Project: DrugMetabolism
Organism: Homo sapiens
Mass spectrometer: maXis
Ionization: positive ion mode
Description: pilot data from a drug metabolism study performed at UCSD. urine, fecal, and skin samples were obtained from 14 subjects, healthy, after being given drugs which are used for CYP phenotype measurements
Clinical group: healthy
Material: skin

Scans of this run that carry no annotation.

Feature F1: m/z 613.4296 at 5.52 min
83.0802:3 427.3567:4 480.2670:3 597.4317:3 610.3862:5 610.4193:5 611.4097:6 611.4424:5 611.8935:3 613.4293:100

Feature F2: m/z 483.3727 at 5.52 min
189.1089:4 227.1267:4 481.3514:91 483.3768:100

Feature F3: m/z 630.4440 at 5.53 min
81.0248:28 117.0863:67 175.1303:31 186.1224:100 215.1444:58 233.1715:46 244.1675:18 389.2502:24 447.3005:18 627.4442:25

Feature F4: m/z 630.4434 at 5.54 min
81.0258:31 117.0876:72 157.1003:37 175.1303:73 186.1235:100 215.1431:68 244.1647:53 273.1864:31 389.2511:36 627.4371:29

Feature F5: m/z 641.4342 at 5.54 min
117.0865:2 215.1524:1 244.1610:2 638.4360:2 638.5091:1 638.9574:2 639.3685:2 639.4442:3 639.5208:2 641.4345:100

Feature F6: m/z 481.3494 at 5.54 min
145.0920:4 205.0840:4 239.2419:6 288.1014:4 320.2519:4 447.3063:4 464.3772:13 466.3652:5 479.3300:8 481.3538:100

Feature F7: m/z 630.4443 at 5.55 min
81.0260:22 115.0697:18 117.0871:58 157.1025:36 175.1313:40 186.1223:100 215.1440:56 233.1750:34 244.1652:47 273.1834:39

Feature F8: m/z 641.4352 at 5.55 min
186.1220:2 204.1565:1 244.1675:1 273.1941:1 503.2995:1 638.4155:2 638.9453:1 639.4258:5 639.8778:1 641.4357:100

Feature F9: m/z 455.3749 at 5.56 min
89.0545:17 109.0946:10 125.0909:16 403.2202:12 435.3272:12 436.3320:15 439.3533:16 453.3310:16 453.3565:19 455.3731:100

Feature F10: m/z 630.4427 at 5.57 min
115.0727:41 117.0877:54 157.1007:32 175.1302:35 185.1144:41 186.1234:100 215.1449:37 244.1660:47 273.1853:32 447.2941:38

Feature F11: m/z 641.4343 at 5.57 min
115.0713:2 157.1015:3 215.1391:2 244.1612:2 325.1965:2 337.1048:3 638.4299:2 639.4454:6 639.5134:2 641.4350:100

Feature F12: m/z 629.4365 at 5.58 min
115.0723:93 117.0869:87 175.1303:54 185.1111:81 186.1225:62 214.1335:44 243.1581:50 389.2527:52 627.4011:100 627.4343:69

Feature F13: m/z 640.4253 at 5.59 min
185.1175:5 227.1325:5 283.2584:4 325.1967:8 337.1031:6 387.1990:4 637.4177:7 638.4364:6 638.5280:4 640.4265:100

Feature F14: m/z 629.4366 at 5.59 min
81.0262:29 115.0699:61 117.0886:35 185.1139:100 214.1370:40 215.1446:27 233.1743:38 626.9096:35 627.4111:45 627.8970:27

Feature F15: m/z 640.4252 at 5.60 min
117.0923:5 325.1986:5 636.4113:4 637.3200:4 637.3812:3 637.4421:12 637.9258:5 638.4533:7 638.8798:4 640.4256:100

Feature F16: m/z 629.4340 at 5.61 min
115.0700:57 156.0923:22 175.1339:30 185.1142:79 214.1311:62 243.1577:38 626.4094:100 626.9116:63 627.4104:68 627.9056:34

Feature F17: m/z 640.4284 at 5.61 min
99.0749:7 175.1310:8 325.2015:7 337.1063:11 637.3380:8 637.3979:7 637.4512:8 637.5166:8 638.3535:9 640.4285:100

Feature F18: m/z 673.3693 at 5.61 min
157.1199:6 292.2361:6 337.1057:9 407.2016:17 669.4951:8 670.4539:94 670.9569:100 671.3599:8 671.4623:64 673.3709:97

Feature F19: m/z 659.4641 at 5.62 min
99.0761:47 117.0893:97 175.1321:51 186.1248:100 244.1678:55 273.1884:36 643.4526:32 656.4724:31 657.4315:96 659.4726:56

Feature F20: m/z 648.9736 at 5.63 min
101.0917:6 108.0816:7 117.0872:21 137.1037:14 166.1276:5 175.1314:25 233.1746:11 337.1051:100 338.1078:12 645.4644:7

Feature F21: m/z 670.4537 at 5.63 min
407.2062:6 408.2065:4 667.4479:13 667.5101:31 667.7863:11 668.1187:5 668.4150:4 668.4660:7 668.5163:17 670.4543:100

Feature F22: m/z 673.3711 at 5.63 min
407.2077:9 408.2058:6 617.3027:5 670.4539:100 670.5305:6 670.9568:88 671.4601:36 673.3674:54

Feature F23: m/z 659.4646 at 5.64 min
81.0259:37 117.0859:52 175.1337:43 186.1222:100 215.1445:70 233.1743:26 244.1658:66 273.1833:24 563.3732:25 657.4714:42

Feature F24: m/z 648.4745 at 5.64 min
117.0872:31 137.1040:11 157.1197:8 175.1289:32 204.1523:11 233.1762:12 291.2169:12 337.1052:100 338.1073:11 645.4860:11

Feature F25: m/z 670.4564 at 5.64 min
117.0915:5 175.1302:3 365.1311:4 667.1217:4 667.3909:3 667.4496:14 667.5122:16 668.1302:6 668.5046:6 670.4564:100

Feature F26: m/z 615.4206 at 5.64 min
87.0403:59 117.0861:47 229.1411:52 258.1616:36 297.0871:27 597.4271:33 612.8898:29 613.3605:45 613.4270:100 615.4281:52

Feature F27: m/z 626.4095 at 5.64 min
541.0089:4 623.0319:100 623.1064:5 623.4127:6 623.4569:4 624.0342:31 626.4113:32

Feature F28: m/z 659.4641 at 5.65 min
81.0255:41 117.0863:75 157.0997:43 175.1299:50 186.1216:100 215.1438:72 233.1751:28 244.1642:34 273.1866:41 389.2547:26

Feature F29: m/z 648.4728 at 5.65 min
108.0822:29 115.0712:16 117.0866:58 137.1026:27 166.1251:27 175.1298:40 204.1529:13 233.1738:34 337.1047:100 338.1095:14

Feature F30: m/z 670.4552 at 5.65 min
244.1683:2 273.1880:3 667.4612:5 667.5050:4 667.7819:4 667.9800:2 668.1234:3 668.4850:3 668.5181:3 670.4556:100
